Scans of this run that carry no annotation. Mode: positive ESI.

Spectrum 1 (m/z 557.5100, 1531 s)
BEGIN PEAKS
116.1012 / 4.0
126.9818 / 4.0
133.0379 / 3.9
133.9404 / 3.7
205.9664 / 3.2
205.9781 / 4.2
210.0647 / 3.8
229.9532 / 3.7
323.7867 / 4.5
341.2221 / 4.5
368.0266 / 4.0
389.4674 / 3.4
400.3560 / 4.9
414.3796 / 6.5
505.4442 / 9.8
522.4704 / 10.7
523.4506 / 36.3
540.4806 / 70.1
557.5038 / 100.0
END PEAKS

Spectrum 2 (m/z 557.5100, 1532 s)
BEGIN PEAKS
243.2256 / 2.4
245.1905 / 2.1
278.2048 / 11.9
280.2883 / 11.7
316.0404 / 2.4
445.4242 / 2.1
494.4450 / 2.9
501.2507 / 10.0
505.5380 / 6.1
512.4109 / 2.8
522.5835 / 22.4
523.5536 / 14.9
539.4167 / 13.4
540.5049 / 100.0
541.4021 / 3.6
548.7601 / 2.9
END PEAKS

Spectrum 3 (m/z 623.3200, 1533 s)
BEGIN PEAKS
242.1678 / 5.2
271.1898 / 5.5
272.1896 / 7.4
273.1712 / 5.1
279.1165 / 6.1
280.1440 / 5.2
335.1981 / 7.8
336.1718 / 10.8
337.1694 / 8.7
361.1606 / 5.3
377.1187 / 6.6
378.1581 / 7.4
417.1532 / 41.3
433.1701 / 40.3
434.1609 / 66.4
435.1549 / 17.7
454.1799 / 6.9
509.2832 / 5.9
510.2150 / 26.9
511.2311 / 36.8
566.3392 / 37.4
567.2855 / 100.0
END PEAKS

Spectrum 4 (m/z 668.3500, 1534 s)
BEGIN PEAKS
158.0165 / 2.4
165.0928 / 21.6
166.0956 / 8.7
182.1925 / 2.3
215.1039 / 2.5
235.1720 / 8.6
236.1746 / 4.8
279.1185 / 2.8
337.1873 / 2.9
377.0952 / 6.3
378.1002 / 5.5
402.4669 / 2.5
433.1625 / 6.6
510.1918 / 10.3
511.1950 / 21.2
567.2583 / 11.9
582.0423 / 2.3
612.2661 / 3.6
622.3201 / 10.7
623.3235 / 100.0
END PEAKS

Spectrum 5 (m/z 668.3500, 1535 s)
BEGIN PEAKS
261.1287 / 2.0
278.1955 / 11.2
612.3091 / 6.3
622.5522 / 13.6
623.3635 / 100.0
639.3776 / 2.4
650.6108 / 2.4
END PEAKS

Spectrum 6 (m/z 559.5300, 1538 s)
BEGIN PEAKS
196.0638 / 2.1
245.2099 / 6.8
263.2330 / 15.2
280.1898 / 100.0
418.2898 / 2.1
503.1362 / 7.6
541.4403 / 3.5
542.6113 / 10.5
END PEAKS

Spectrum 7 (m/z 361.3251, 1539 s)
BEGIN PEAKS
119.1182 / 5.6
173.1528 / 3.9
203.1491 / 4.0
275.2979 / 6.3
277.2631 / 5.8
305.2260 / 9.5
325.2719 / 7.5
329.2440 / 5.6
333.3467 / 12.8
343.3110 / 40.3
344.3286 / 8.2
345.3525 / 100.0
END PEAKS

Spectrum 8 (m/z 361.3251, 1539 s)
BEGIN PEAKS
237.1164 / 4.1
247.2988 / 7.1
259.2460 / 6.0
269.3363 / 6.2
277.1327 / 4.8
315.2820 / 5.5
333.3974 / 10.7
343.2938 / 47.4
344.3108 / 11.1
345.4267 / 100.0
346.3512 / 7.1
END PEAKS

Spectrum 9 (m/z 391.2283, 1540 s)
BEGIN PEAKS
95.0866 / 12.6
97.1023 / 4.0
109.1024 / 9.4
111.1181 / 4.4
123.1182 / 5.8
137.1339 / 2.9
149.0249 / 2.4
151.0170 / 2.4
181.0279 / 100.0
211.2078 / 12.9
391.2288 / 60.9
END PEAKS

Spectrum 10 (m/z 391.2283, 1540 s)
BEGIN PEAKS
83.0799 / 3.2
97.0941 / 2.7
109.0954 / 3.9
123.1457 / 3.2
137.0887 / 2.8
148.9946 / 4.1
166.9635 / 3.9
180.9911 / 100.0
193.2058 / 2.1
211.1781 / 23.6
279.1015 / 15.5
319.3062 / 2.9
331.1927 / 2.2
373.3301 / 16.2
374.3956 / 3.3
END PEAKS

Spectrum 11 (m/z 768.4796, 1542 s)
BEGIN PEAKS
184.1098 / 3.8
280.2397 / 4.1
336.2867 / 3.7
375.2874 / 4.3
376.2358 / 12.4
431.1675 / 6.4
432.2906 / 19.3
433.2499 / 18.1
487.3430 / 38.3
488.3795 / 98.8
489.3252 / 100.0
491.2554 / 4.0
509.5641 / 7.5
523.6025 / 6.2
551.6040 / 3.9
603.3436 / 4.0
627.6307 / 39.7
629.2233 / 5.3
639.5129 / 6.9
696.5511 / 20.8
712.3804 / 13.5
750.3868 / 11.3
END PEAKS

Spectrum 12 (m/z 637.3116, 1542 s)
BEGIN PEAKS
337.0271 / 5.3
393.0904 / 16.3
469.1228 / 2.8
525.1855 / 29.9
581.2491 / 100.0
637.3123 / 18.4
END PEAKS

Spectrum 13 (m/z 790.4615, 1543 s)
BEGIN PEAKS
301.2415 / 2.2
302.2273 / 100.0
455.1399 / 10.4
510.3643 / 2.1
511.2038 / 26.8
END PEAKS

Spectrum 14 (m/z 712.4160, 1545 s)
BEGIN PEAKS
245.2397 / 7.9
280.1940 / 35.7
283.2452 / 2.1
319.9291 / 2.1
321.1933 / 5.3
377.2020 / 9.3
433.2042 / 99.5
435.0695 / 2.3
496.3426 / 2.4
600.2751 / 2.3
654.6543 / 2.8
656.3807 / 16.2
674.6055 / 2.0
676.6188 / 2.1
694.4918 / 13.0
695.3812 / 100.0
END PEAKS

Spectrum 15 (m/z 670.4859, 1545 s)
BEGIN PEAKS
95.0866 / 43.8
97.1022 / 16.6
109.1023 / 44.6
114.0926 / 15.6
119.0868 / 10.9
121.1026 / 17.3
123.1182 / 21.6
128.1083 / 16.3
133.1026 / 14.9
135.1185 / 13.4
137.1338 / 14.8
147.1182 / 18.8
149.1342 / 12.0
161.1340 / 15.4
165.1654 / 15.9
175.1499 / 12.5
179.1814 / 11.0
181.0278 / 40.1
245.2291 / 63.1
263.2397 / 79.8
280.2667 / 26.8
391.2285 / 100.0
END PEAKS

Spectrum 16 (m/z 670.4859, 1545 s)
BEGIN PEAKS
245.2133 / 17.9
263.2206 / 30.9
280.2138 / 100.0
280.9192 / 5.1
391.2383 / 25.9
653.5637 / 2.7
END PEAKS

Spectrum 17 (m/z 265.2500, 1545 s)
BEGIN PEAKS
95.1332 / 9.2
109.1178 / 4.6
123.0524 / 6.4
124.0770 / 8.9
128.0606 / 3.6
134.0600 / 4.8
136.1365 / 3.4
137.0666 / 6.6
138.1536 / 5.1
139.1584 / 5.6
150.1464 / 7.0
151.1003 / 8.9
152.0581 / 3.1
164.1465 / 13.4
165.1798 / 9.6
167.1897 / 3.0
176.1601 / 5.6
177.1706 / 6.4
190.1320 / 3.9
245.2354 / 5.7
246.1949 / 24.5
247.2154 / 100.0
END PEAKS

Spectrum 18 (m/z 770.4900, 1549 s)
BEGIN PEAKS
283.2733 / 32.6
284.2634 / 26.6
338.2441 / 100.0
488.3559 / 37.9
489.4425 / 22.0
490.3119 / 83.1
491.1847 / 64.2
511.5216 / 17.7
538.4408 / 20.3
552.3210 / 21.8
558.8024 / 21.8
574.6815 / 30.8
580.2855 / 22.0
629.6674 / 90.3
630.9033 / 82.3
657.0834 / 29.1
667.7018 / 18.6
697.4657 / 17.9
714.5081 / 46.7
727.4813 / 19.7
752.5778 / 79.5
753.6869 / 34.8
END PEAKS

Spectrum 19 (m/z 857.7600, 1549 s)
BEGIN PEAKS
187.1129 / 16.2
283.2311 / 80.9
502.0811 / 25.2
535.6323 / 19.0
539.3381 / 56.6
577.2570 / 20.3
579.3586 / 15.9
602.5341 / 20.0
638.0356 / 18.5
718.2725 / 16.8
728.4443 / 26.7
755.5039 / 15.9
765.5337 / 35.2
801.5111 / 100.0
803.6062 / 17.3
814.9316 / 19.3
823.3513 / 20.5
827.1531 / 16.4
835.0388 / 17.1
837.8577 / 15.0
839.6499 / 53.4
840.6732 / 34.1
END PEAKS

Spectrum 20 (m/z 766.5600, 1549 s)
BEGIN PEAKS
319.1096 / 3.0
375.1758 / 100.0
431.2389 / 93.7
487.3014 / 34.2
END PEAKS

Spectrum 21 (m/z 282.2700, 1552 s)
BEGIN PEAKS
95.0864 / 1.6
96.0903 / 1.5
97.1031 / 0.9
109.1023 / 1.2
110.1058 / 1.0
114.0925 / 1.2
129.1129 / 1.3
138.1378 / 1.0
139.1402 / 0.9
149.1333 / 1.3
150.1374 / 1.0
151.1417 / 0.8
166.1700 / 0.9
169.1889 / 0.9
171.1593 / 1.4
172.1634 / 0.9
223.2351 / 1.7
245.2251 / 2.4
246.2324 / 2.3
247.2357 / 17.6
265.2460 / 28.9
282.2727 / 100.0
END PEAKS

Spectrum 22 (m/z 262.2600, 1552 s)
BEGIN PEAKS
81.0955 / 9.6
95.1243 / 7.5
99.0406 / 3.8
105.1231 / 5.4
121.0744 / 4.2
123.1424 / 3.5
127.1358 / 2.7
135.0801 / 4.5
137.1482 / 10.4
147.1395 / 4.5
151.1324 / 5.8
161.1792 / 5.4
163.1581 / 13.9
175.1092 / 15.3
189.1127 / 6.5
245.1620 / 100.0
END PEAKS

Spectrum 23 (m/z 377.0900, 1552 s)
BEGIN PEAKS
91.0553 / 2.6
147.0223 / 1.1
151.0172 / 0.6
159.0820 / 1.1
163.0172 / 1.2
165.0328 / 0.9
181.0276 / 1.1
215.1453 / 1.4
223.0542 / 10.2
226.9895 / 0.9
241.0648 / 1.6
245.0001 / 3.9
279.1175 / 2.4
297.1280 / 1.1
321.0320 / 29.5
377.0955 / 100.0
END PEAKS

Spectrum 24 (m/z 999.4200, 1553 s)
BEGIN PEAKS
455.1633 / 100.0
510.3599 / 3.2
511.2260 / 71.1
887.3402 / 23.6
942.7798 / 16.1
943.4366 / 88.1
END PEAKS

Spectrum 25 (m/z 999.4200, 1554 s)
BEGIN PEAKS
455.1236 / 93.0
455.7255 / 4.1
511.1666 / 71.0
887.2778 / 21.7
943.3159 / 100.0
944.0724 / 2.0
END PEAKS

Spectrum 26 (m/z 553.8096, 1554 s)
BEGIN PEAKS
309.3360 / 5.1
325.2614 / 7.7
353.1546 / 6.6
365.4030 / 8.6
367.4218 / 6.9
371.1348 / 5.5
409.4997 / 20.0
424.2479 / 12.6
448.9201 / 11.3
451.2675 / 6.2
454.3011 / 4.7
463.5233 / 7.5
480.4939 / 5.1
481.5042 / 15.7
493.8759 / 8.7
506.4048 / 8.9
508.5493 / 4.5
517.8026 / 7.3
525.5328 / 13.1
535.4589 / 100.0
536.5187 / 67.3
544.9415 / 5.1
END PEAKS

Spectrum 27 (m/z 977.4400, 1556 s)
BEGIN PEAKS
243.2946 / 12.8
279.2729 / 3.4
410.1794 / 13.1
453.1534 / 15.2
489.7307 / 27.9
545.5694 / 25.4
599.4244 / 6.8
652.6614 / 8.2
665.4501 / 15.3
683.4526 / 17.2
689.3516 / 11.2
698.3168 / 100.0
699.8578 / 9.8
745.4271 / 9.4
761.9778 / 17.7
771.4950 / 7.2
837.7198 / 10.9
889.1383 / 22.4
912.5875 / 11.1
916.5002 / 8.5
959.5686 / 38.5
960.6984 / 5.7
END PEAKS

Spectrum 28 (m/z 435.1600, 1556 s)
BEGIN PEAKS
91.0553 / 1.2
147.1184 / 9.1
148.1218 / 7.8
149.1250 / 2.5
151.0170 / 1.1
190.1691 / 1.2
216.1483 / 1.3
223.0546 / 2.5
224.0571 / 2.3
225.0593 / 1.2
244.9999 / 12.8
246.0033 / 7.6
247.0044 / 9.8
280.1203 / 1.9
281.1225 / 1.6
321.0321 / 2.4
322.0357 / 4.9
323.0378 / 4.8
377.0945 / 1.4
378.0986 / 7.1
379.1007 / 11.1
435.1645 / 100.0
END PEAKS

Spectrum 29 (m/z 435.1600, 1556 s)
BEGIN PEAKS
159.0271 / 2.0
160.0331 / 2.4
215.1264 / 4.5
216.1495 / 10.7
223.0289 / 7.2
224.0237 / 9.5
225.1189 / 3.0
245.0051 / 15.2
245.9945 / 6.2
246.9765 / 2.9
279.1025 / 13.4
280.1354 / 37.2
281.1195 / 8.4
321.0845 / 18.7
322.0716 / 33.3
323.0599 / 12.1
336.2306 / 2.4
377.1313 / 28.6
378.1158 / 100.0
379.1250 / 42.2
END PEAKS

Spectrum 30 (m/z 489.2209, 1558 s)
BEGIN PEAKS
117.0114 / 2.4
147.0222 / 1.7
190.1254 / 0.8
246.2550 / 0.8
250.1883 / 0.8
283.0898 / 1.2
288.7909 / 0.9
321.0319 / 13.1
377.0953 / 32.4
433.1587 / 37.4
476.8680 / 0.8
489.2211 / 100.0
END PEAKS

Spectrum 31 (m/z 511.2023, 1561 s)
BEGIN PEAKS
455.1404 / 100.0
511.2038 / 53.2
END PEAKS

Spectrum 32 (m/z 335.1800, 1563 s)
BEGIN PEAKS
193.0734 / 3.3
205.0555 / 5.2
213.0618 / 4.9
215.0927 / 6.9
223.0107 / 22.9
243.1477 / 40.1
271.1847 / 34.9
277.1211 / 10.0
279.0878 / 100.0
281.0287 / 6.6
305.2039 / 3.9
317.1745 / 4.7
END PEAKS

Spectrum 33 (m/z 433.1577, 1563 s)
BEGIN PEAKS
147.1183 / 8.5
151.0168 / 0.8
159.0823 / 0.8
161.1342 / 1.1
163.0170 / 1.1
181.0276 / 0.6
189.1654 / 1.4
215.1450 / 2.2
223.0541 / 2.8
226.9891 / 0.8
244.9999 / 17.1
279.1171 / 3.5
321.0318 / 7.5
377.0953 / 12.5
433.1585 / 100.0
END PEAKS

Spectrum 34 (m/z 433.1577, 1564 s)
BEGIN PEAKS
215.1034 / 7.1
223.1305 / 8.2
244.9828 / 10.3
271.2336 / 2.5
279.0824 / 23.4
321.0478 / 33.0
335.1862 / 16.5
377.1075 / 100.0
END PEAKS

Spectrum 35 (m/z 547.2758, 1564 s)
BEGIN PEAKS
123.1101 / 12.0
271.2860 / 8.1
291.1555 / 8.8
292.2681 / 11.1
295.1096 / 9.0
311.3338 / 14.1
331.2744 / 14.2
406.8343 / 12.9
407.8681 / 9.1
435.3704 / 8.0
441.7361 / 9.1
463.2477 / 10.3
475.3321 / 16.7
491.3954 / 100.0
505.2642 / 17.3
509.4510 / 11.7
511.6199 / 8.1
515.5254 / 10.6
520.2104 / 9.7
529.8198 / 34.4
530.5337 / 23.8
531.8746 / 8.9
END PEAKS

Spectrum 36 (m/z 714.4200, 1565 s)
BEGIN PEAKS
161.1308 / 2.8
199.1707 / 2.4
245.2175 / 12.0
246.2344 / 11.6
247.2815 / 3.1
263.2741 / 11.9
264.2544 / 16.9
265.2574 / 6.1
280.2662 / 51.1
281.3083 / 79.0
282.3211 / 30.0
377.1627 / 21.2
378.1646 / 24.8
379.1224 / 14.4
433.1921 / 53.9
434.1672 / 98.3
435.1487 / 100.0
506.7768 / 2.6
658.7971 / 5.6
696.5922 / 19.0
697.5808 / 20.4
705.5145 / 2.5
END PEAKS

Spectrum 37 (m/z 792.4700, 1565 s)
BEGIN PEAKS
183.9965 / 3.6
302.2644 / 67.2
303.2142 / 72.9
304.2597 / 29.7
344.2886 / 3.0
455.2036 / 3.9
471.3324 / 3.9
472.3034 / 2.9
511.3153 / 43.2
512.2427 / 100.0
513.2302 / 66.8
513.9077 / 6.3
519.4429 / 4.7
521.6406 / 12.3
547.5796 / 4.4
549.5155 / 4.2
607.5686 / 2.7
612.7399 / 3.3
642.3472 / 3.0
651.6522 / 34.3
748.8933 / 3.7
774.4893 / 9.3
END PEAKS

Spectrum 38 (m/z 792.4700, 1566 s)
BEGIN PEAKS
284.2656 / 3.1
302.1772 / 57.6
303.1835 / 66.8
304.1915 / 26.7
399.4762 / 4.0
455.1839 / 3.8
456.2126 / 7.6
457.2647 / 5.2
495.5133 / 3.8
511.2681 / 37.2
512.1888 / 100.0
513.2993 / 93.0
521.5347 / 34.2
535.5919 / 2.9
549.5470 / 3.7
575.8011 / 3.9
651.4454 / 20.8
736.5208 / 2.8
774.4417 / 8.8
775.5431 / 5.3
783.6235 / 4.6
792.4667 / 7.9
END PEAKS

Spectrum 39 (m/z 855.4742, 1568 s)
BEGIN PEAKS
107.0503 / 18.3
163.1134 / 38.5
219.1765 / 16.7
273.0915 / 97.9
402.1103 / 14.2
452.0889 / 5.2
508.1530 / 100.0
614.1959 / 45.1
END PEAKS

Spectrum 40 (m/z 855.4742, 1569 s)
BEGIN PEAKS
614.1932 / 14.6
670.1859 / 72.9
726.1962 / 100.0
726.9430 / 4.1
END PEAKS

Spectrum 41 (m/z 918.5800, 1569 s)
BEGIN PEAKS
311.2834 / 2.0
582.3568 / 4.4
583.2787 / 2.3
637.3413 / 19.4
638.3787 / 82.4
639.4512 / 100.0
640.4791 / 4.1
712.1749 / 3.5
781.9418 / 2.3
862.1990 / 5.0
863.3324 / 3.2
900.7944 / 3.5
901.5857 / 5.3
END PEAKS

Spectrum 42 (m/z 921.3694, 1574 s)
BEGIN PEAKS
325.2506 / 28.3
348.3666 / 17.8
467.4942 / 37.3
585.3282 / 17.8
621.5195 / 17.3
641.2253 / 37.1
642.2899 / 56.2
685.3380 / 18.3
730.6836 / 19.7
744.6780 / 21.0
757.2610 / 40.3
811.4608 / 17.7
847.2378 / 23.7
849.6063 / 25.2
864.3734 / 21.5
865.2233 / 100.0
871.6044 / 67.5
875.8042 / 23.9
885.6478 / 27.4
903.6356 / 41.2
904.6807 / 86.5
913.1678 / 43.5
END PEAKS

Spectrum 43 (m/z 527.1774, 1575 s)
BEGIN PEAKS
141.0708 / 21.4
142.0751 / 19.8
159.0822 / 8.6
160.0847 / 9.3
170.0798 / 8.9
175.0159 / 8.5
191.1458 / 10.3
227.0481 / 21.7
228.0529 / 12.2
239.0491 / 72.0
240.0532 / 46.0
265.9709 / 22.9
269.1501 / 7.7
283.1122 / 7.9
284.1173 / 9.4
338.0303 / 10.7
414.0622 / 21.5
415.0663 / 8.2
469.1243 / 21.0
470.1260 / 100.0
471.1302 / 46.6
527.1766 / 72.9
END PEAKS

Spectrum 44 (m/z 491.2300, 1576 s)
BEGIN PEAKS
117.0110 / 1.1
134.9768 / 0.7
214.8863 / 0.7
234.1356 / 0.7
239.2814 / 0.8
310.8225 / 0.8
323.0323 / 1.1
360.1201 / 0.7
378.0986 / 3.2
379.1015 / 6.7
434.1620 / 6.4
435.1644 / 21.0
491.2276 / 100.0
END PEAKS

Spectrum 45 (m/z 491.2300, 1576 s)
BEGIN PEAKS
377.1234 / 4.9
378.0880 / 21.3
379.0781 / 32.8
433.2464 / 4.5
434.1764 / 41.3
435.1633 / 100.0
473.4685 / 3.7
END PEAKS

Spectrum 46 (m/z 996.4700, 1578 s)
BEGIN PEAKS
242.0061 / 5.0
256.0249 / 5.9
313.8774 / 5.6
321.0365 / 8.5
377.0953 / 71.7
409.2768 / 5.1
433.1581 / 18.5
461.9402 / 5.8
658.6000 / 6.4
789.9659 / 5.5
837.4153 / 5.9
847.2056 / 6.2
903.2568 / 100.0
904.2609 / 7.6
921.2590 / 8.9
923.0961 / 6.0
936.7144 / 5.4
END PEAKS

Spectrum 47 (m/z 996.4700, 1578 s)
BEGIN PEAKS
321.0812 / 9.7
377.1411 / 19.7
378.2223 / 4.2
433.1320 / 18.5
489.2853 / 6.1
508.4000 / 5.4
640.1875 / 11.4
668.5087 / 87.4
715.3695 / 4.9
717.5782 / 11.0
724.4312 / 4.9
752.3280 / 76.9
752.9288 / 46.1
837.7072 / 5.1
849.2620 / 6.3
884.4707 / 100.0
903.3151 / 30.9
940.7584 / 4.1
942.6263 / 4.3
968.8566 / 15.8
978.7113 / 9.3
979.3641 / 5.0
END PEAKS

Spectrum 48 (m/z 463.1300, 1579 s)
BEGIN PEAKS
201.1311 / 8.3
235.1312 / 7.2
255.1955 / 3.1
351.1876 / 2.8
373.3613 / 3.8
391.3502 / 18.0
393.2125 / 4.9
399.2723 / 2.8
406.6701 / 2.7
407.3863 / 7.6
410.4905 / 2.6
417.4079 / 3.6
421.3037 / 4.8
427.3589 / 11.8
428.3948 / 16.1
433.4116 / 4.9
434.0847 / 2.5
444.3850 / 7.3
445.4504 / 100.0
446.4599 / 65.0
454.0064 / 5.9
456.8631 / 4.2
END PEAKS

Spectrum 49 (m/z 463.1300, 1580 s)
BEGIN PEAKS
201.1520 / 4.0
235.1322 / 16.4
251.1063 / 3.8
314.1024 / 3.0
314.9146 / 3.3
324.2701 / 4.3
334.3202 / 2.8
375.2876 / 3.6
389.2049 / 3.2
391.3137 / 17.0
407.1190 / 8.8
409.3915 / 2.9
417.3781 / 2.8
418.9076 / 4.2
427.4615 / 9.9
428.4314 / 17.2
431.4446 / 2.7
435.3101 / 4.7
444.3093 / 6.0
445.3588 / 99.5
446.3752 / 100.0
454.2331 / 10.6
END PEAKS

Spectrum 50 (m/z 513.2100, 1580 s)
BEGIN PEAKS
455.1434 / 2.1
456.1441 / 20.7
457.1464 / 55.4
513.2092 / 100.0
END PEAKS

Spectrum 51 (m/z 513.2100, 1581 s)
BEGIN PEAKS
455.2315 / 18.6
456.1851 / 100.0
457.1494 / 68.5
END PEAKS

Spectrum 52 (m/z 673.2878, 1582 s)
BEGIN PEAKS
198.9942 / 5.6
331.0898 / 17.0
387.1530 / 22.2
505.0995 / 19.1
561.1630 / 100.0
617.2266 / 82.7
673.2896 / 20.2
END PEAKS

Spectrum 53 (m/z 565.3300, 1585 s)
BEGIN PEAKS
159.0827 / 6.1
193.0445 / 5.4
215.1451 / 15.0
219.1764 / 100.0
220.1799 / 77.5
223.0538 / 19.6
260.1674 / 19.4
261.1705 / 18.4
271.2082 / 25.6
279.1173 / 33.0
281.2986 / 4.7
282.2817 / 14.2
299.3086 / 10.1
309.3299 / 5.4
310.3133 / 11.2
327.3399 / 8.6
335.1808 / 19.2
346.1802 / 22.7
347.1830 / 28.4
377.0954 / 10.2
453.1271 / 23.3
509.1902 / 63.7
END PEAKS

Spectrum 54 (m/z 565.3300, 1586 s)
BEGIN PEAKS
215.1210 / 3.0
219.1951 / 5.4
220.1935 / 4.6
241.1759 / 3.5
260.1383 / 5.5
261.2025 / 5.4
271.2300 / 10.1
279.1028 / 6.1
281.2726 / 6.9
309.3512 / 6.7
327.3608 / 2.1
335.2656 / 13.6
346.1685 / 42.9
347.1809 / 54.3
453.1543 / 6.7
509.2377 / 100.0
509.9753 / 3.7
547.4933 / 6.2
END PEAKS

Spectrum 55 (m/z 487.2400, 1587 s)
BEGIN PEAKS
217.1011 / 34.9
235.1119 / 100.0
281.0731 / 72.2
375.1760 / 5.7
431.1793 / 4.5
431.2390 / 2.2
487.2427 / 49.3
END PEAKS

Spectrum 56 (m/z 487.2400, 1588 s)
BEGIN PEAKS
217.1156 / 5.0
235.1220 / 56.4
281.0650 / 100.0
281.7509 / 5.3
375.2193 / 4.0
431.2375 / 28.4
END PEAKS

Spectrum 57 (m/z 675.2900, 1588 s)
BEGIN PEAKS
200.9909 / 6.1
283.2650 / 2.3
332.0923 / 2.3
333.0862 / 15.3
388.1567 / 2.6
389.1499 / 21.0
506.1029 / 2.2
507.0969 / 21.3
562.1658 / 8.7
563.1605 / 100.0
618.2281 / 4.7
619.2245 / 78.1
675.2875 / 18.3
END PEAKS

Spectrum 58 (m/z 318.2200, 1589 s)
BEGIN PEAKS
95.0866 / 1.6
107.0867 / 2.0
119.0867 / 3.7
121.1028 / 2.3
133.1029 / 2.1
135.1183 / 1.5
147.1176 / 1.0
149.1342 / 1.4
161.1342 / 1.3
163.1493 / 1.0
175.1500 / 1.3
177.1659 / 1.8
185.1339 / 1.1
189.1662 / 2.4
191.1818 / 2.0
203.1817 / 2.0
217.1987 / 1.2
273.2599 / 1.5
283.2444 / 1.9
301.2553 / 10.1
316.1978 / 2.6
318.2154 / 100.0
END PEAKS

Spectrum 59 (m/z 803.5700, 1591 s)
BEGIN PEAKS
203.1047 / 6.2
204.1838 / 4.6
219.0954 / 100.0
220.1104 / 63.0
221.1073 / 11.7
505.3551 / 4.9
524.0390 / 6.6
525.2310 / 79.8
526.2496 / 4.1
561.4535 / 3.9
586.4521 / 3.9
615.2310 / 5.5
618.4174 / 3.6
663.9451 / 8.7
709.2405 / 5.7
718.2532 / 7.6
729.5284 / 2.9
730.4076 / 16.3
759.5811 / 4.0
785.6558 / 19.5
786.5023 / 43.2
787.4159 / 3.0
END PEAKS

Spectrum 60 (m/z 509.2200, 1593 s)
BEGIN PEAKS
222.9668 / 9.9
279.0735 / 6.6
297.1613 / 2.5
377.2348 / 2.5
397.0309 / 4.1
453.1066 / 100.0
454.0747 / 2.5
491.4262 / 5.6
END PEAKS

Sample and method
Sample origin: Mus musculus
Mass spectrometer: LTQ Orbitrap Velos
Preparation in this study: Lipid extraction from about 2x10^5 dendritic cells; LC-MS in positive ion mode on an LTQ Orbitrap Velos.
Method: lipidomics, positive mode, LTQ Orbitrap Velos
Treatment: untreated
Time: 0 h
Material: dendritic cells
Data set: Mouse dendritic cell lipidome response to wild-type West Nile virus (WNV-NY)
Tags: omics, proteomics, West Nile virus
